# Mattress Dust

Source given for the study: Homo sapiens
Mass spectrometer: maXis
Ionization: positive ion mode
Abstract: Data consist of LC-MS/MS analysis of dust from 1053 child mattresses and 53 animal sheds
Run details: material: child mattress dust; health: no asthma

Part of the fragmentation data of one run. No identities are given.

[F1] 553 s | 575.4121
strong (>30%): 575.4120

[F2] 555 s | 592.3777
strong (>30%): 592.3782
medium (5-30%): 133.0862 144.0775
weak (<5%): 210.1189 221.1378 333.1910

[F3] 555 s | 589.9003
strong (>30%): 133.0871 144.0767 166.0883 177.1110 289.1653 333.1872 377.2145

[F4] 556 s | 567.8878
strong (>30%): 133.0857 221.1399 289.1656

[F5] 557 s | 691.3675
strong (>30%): 691.3651
medium (5-30%): 367.1884

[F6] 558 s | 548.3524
strong (>30%): 548.3532
medium (5-30%): 177.1139
weak (<5%): 133.0867 144.0774 333.1889 377.2193 443.2886 545.3989 545.8400

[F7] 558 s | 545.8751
strong (>30%): 133.0877 144.0816 166.0906 177.1118 289.1601 333.1843
medium (5-30%): 221.1374

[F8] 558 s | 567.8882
strong (>30%): 133.0906 144.0742 166.0907 177.1127

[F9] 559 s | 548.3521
strong (>30%): 548.3504
medium (5-30%): 133.0881 177.1132 289.1593
weak (<5%): 333.1931

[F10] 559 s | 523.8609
strong (>30%): 133.0860 144.0758 166.0924 177.1119 289.1593 333.1842 377.2126 413.2882 419.2175 421.2435

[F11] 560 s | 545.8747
strong (>30%): 133.0877 166.0906 333.1906 377.2135 421.2521

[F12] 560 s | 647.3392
strong (>30%): 647.3415
medium (5-30%): 527.3950
weak (<5%): 567.3831

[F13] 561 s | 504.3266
strong (>30%): 504.3265
medium (5-30%): 115.9624 133.0869 144.0768 333.1891 367.1893 501.8227
weak (<5%): 195.9170 199.0914 215.9253

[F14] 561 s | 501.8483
strong (>30%): 133.0882 144.0757 166.0907 177.1122 209.0858 333.1850 377.2162

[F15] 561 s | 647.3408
strong (>30%): 647.3356
medium (5-30%): 527.3912

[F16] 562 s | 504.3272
strong (>30%): 504.3276
medium (5-30%): 177.1145 289.1637
weak (<5%): 144.0751 188.1044 501.8211

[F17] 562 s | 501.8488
strong (>30%): 133.0889 144.0777 166.0873 177.1125 221.1363 377.2095 378.2161

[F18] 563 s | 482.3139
strong (>30%): 482.3124
medium (5-30%): 479.3081 480.2946
weak (<5%): 133.0866 177.1179 289.1626 333.1851 479.8037

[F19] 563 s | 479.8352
strong (>30%): 133.0872 144.0764 177.1109 333.1886
medium (5-30%): 377.2132 415.2690

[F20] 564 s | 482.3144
strong (>30%): 482.3137
medium (5-30%): 133.0867 177.1138
weak (<5%): 144.0787 233.0716 333.1831 377.2171 419.2172 479.8163

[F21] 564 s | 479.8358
strong (>30%): 133.0878 166.0892 177.1120 289.1625 333.1883 377.2148 419.2236 421.2371 457.2923

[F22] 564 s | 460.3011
strong (>30%): 460.3007
medium (5-30%): 133.0876 144.0854 333.1911 437.2264 457.2968

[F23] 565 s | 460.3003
strong (>30%): 460.3007
medium (5-30%): 144.0721 177.1104
weak (<5%): 457.2835 457.7997

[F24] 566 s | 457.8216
strong (>30%): 133.0872 177.1126 333.1876

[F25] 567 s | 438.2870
strong (>30%): 438.2856
medium (5-30%): 144.0739 177.1094 435.7850

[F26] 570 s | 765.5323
strong (>30%): 765.5327

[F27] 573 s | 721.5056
strong (>30%): 721.5052

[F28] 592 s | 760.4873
strong (>30%): 760.4869
medium (5-30%): 133.0894 144.0776 166.0909 232.1272 289.1552 333.1880 377.2134

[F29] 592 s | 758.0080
strong (>30%): 133.0882 144.0788 166.0906 177.1128 377.2127
medium (5-30%): 117.0913

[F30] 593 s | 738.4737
strong (>30%): 738.4724
medium (5-30%): 133.0849 144.0777 166.0898 177.1100
weak (<5%): 333.1945 377.2094

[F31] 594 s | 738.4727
strong (>30%): 738.4723
medium (5-30%): 133.0883 144.0775
weak (<5%): 166.0902 177.1117 333.1910 375.2006 377.2152

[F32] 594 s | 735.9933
strong (>30%): 133.0850 144.0789 166.0923 177.1125 377.2115 421.2470

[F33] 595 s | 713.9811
strong (>30%): 133.0869 144.0776 166.0891 177.1116 188.1009 221.1405 333.1862 377.2161 378.2072
medium (5-30%): 210.1132 419.2254 421.2428

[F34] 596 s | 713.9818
strong (>30%): 133.0846 144.0766 166.0909 177.1134 188.1044 210.1149 221.1361 232.1284 265.1677 333.1852 377.2086 421.2385

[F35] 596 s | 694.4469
strong (>30%): 694.4472
medium (5-30%): 133.0871 144.0739
weak (<5%): 166.0904 177.1112 188.1012 210.1143 333.1896 334.1912 457.3015 658.3616 691.4952

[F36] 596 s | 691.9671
strong (>30%): 133.0862 144.0787 166.0871 177.1123 210.1130 221.1373 265.1657 331.1744 333.1887 375.1941 377.2111 421.2459 657.3710
medium (5-30%): 131.0688 178.1123 188.1019 300.2261 415.2712

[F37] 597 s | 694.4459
strong (>30%): 694.4464
medium (5-30%): 133.0862
weak (<5%): 144.0783 166.0899 177.1121 188.1013 221.1376 265.1639 289.1619 333.1877 375.2013 377.2129 419.2225 421.2455 691.4941 692.5001

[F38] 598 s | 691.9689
strong (>30%): 133.0859 144.0776 166.0876 177.1132 188.1026 254.1335 333.1817 377.2141
medium (5-30%): 210.1135 357.3321 421.2345

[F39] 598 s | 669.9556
strong (>30%): 133.0867 144.0785 166.0890 177.1105 188.1016 221.1381 333.1887 377.2144
medium (5-30%): 210.1130 243.1286 313.3070 485.3473

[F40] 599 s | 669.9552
strong (>30%): 133.0876 144.0766 166.0909 177.1122 178.1128 188.1007 210.1161 221.1389 289.1587 333.1872 377.2164
medium (5-30%): 97.1038 113.1318 134.0928 155.1052 225.2618 375.2002 378.2194 413.2845 421.2371 427.3024 471.3340 501.3478 569.3272 613.3448 657.3609

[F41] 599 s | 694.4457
strong (>30%): 694.4473
medium (5-30%): 177.1135 333.1911 691.4948 692.4977
weak (<5%): 145.0795

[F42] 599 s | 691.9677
strong (>30%): 133.0865 144.0785 166.0886 177.1130 221.1361 232.1282 419.2198 650.4120

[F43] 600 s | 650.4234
strong (>30%): 650.4200
medium (5-30%): 177.1115 647.4672 648.4717
weak (<5%): 133.0868 144.0762 166.0902 333.1885 377.2171

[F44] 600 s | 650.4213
strong (>30%): 650.4210
medium (5-30%): 647.4689
weak (<5%): 133.0864 134.0904 144.0765 166.0881 177.1107 188.1021 199.0946 221.1399 232.1316 265.1679 289.1644 331.1700 333.1881 375.2001 377.2148 378.2141 419.2205 421.2403 422.2428 441.3213 648.4739

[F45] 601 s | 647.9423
strong (>30%): 133.0870 144.0770 166.0896 177.1124 210.1142 221.1375 333.1883 377.2116
medium (5-30%): 117.0912 124.0811 134.0924 188.1023 289.1628 331.1729 375.2017 385.2539 413.2846 419.2194 421.2410 525.2864

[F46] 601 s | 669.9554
strong (>30%): 133.0865 144.0771 166.0869 177.1112 188.1015 333.1903 377.2149 657.3900

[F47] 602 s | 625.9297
strong (>30%): 133.0863 144.0765 166.0901 177.1115 377.2158
medium (5-30%): 117.0955 124.0812 178.1146 188.1016 210.1205 221.1365 232.1323 239.1535 289.1648 333.1865 375.1992 421.2411 422.2422 455.3385 463.2540 471.3334 569.3141 613.3413

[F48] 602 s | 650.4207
strong (>30%): 650.4213
medium (5-30%): 166.0904 647.4695 648.4755
weak (<5%): 133.0849 144.0764 177.1135 188.1042 232.1271 333.1870 347.1667 377.2136 421.2491

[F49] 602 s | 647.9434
strong (>30%): 133.0858 144.0770 166.0890 177.1114 188.1016 210.1135 221.1387 232.1311 265.1647 333.1901 377.2159 465.2667 479.2392 499.3506 646.0569

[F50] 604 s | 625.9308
strong (>30%): 133.0869 144.0767 166.0893 177.1122 221.1383 283.2632 311.2975 333.1885 377.2174 443.2914 463.2536
medium (5-30%): 124.0823 210.1132 232.1334 254.1411 289.1643 331.1762 413.2868 421.2407 485.3512 613.3448

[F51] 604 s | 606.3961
strong (>30%): 606.3954
medium (5-30%): 133.0854 603.4446 604.4438
weak (<5%): 144.0773 166.0912 177.1110 188.1051 210.1181 333.1862 347.1625 377.2188 399.2785 421.2391 437.2258 457.3146 463.2518 471.3250
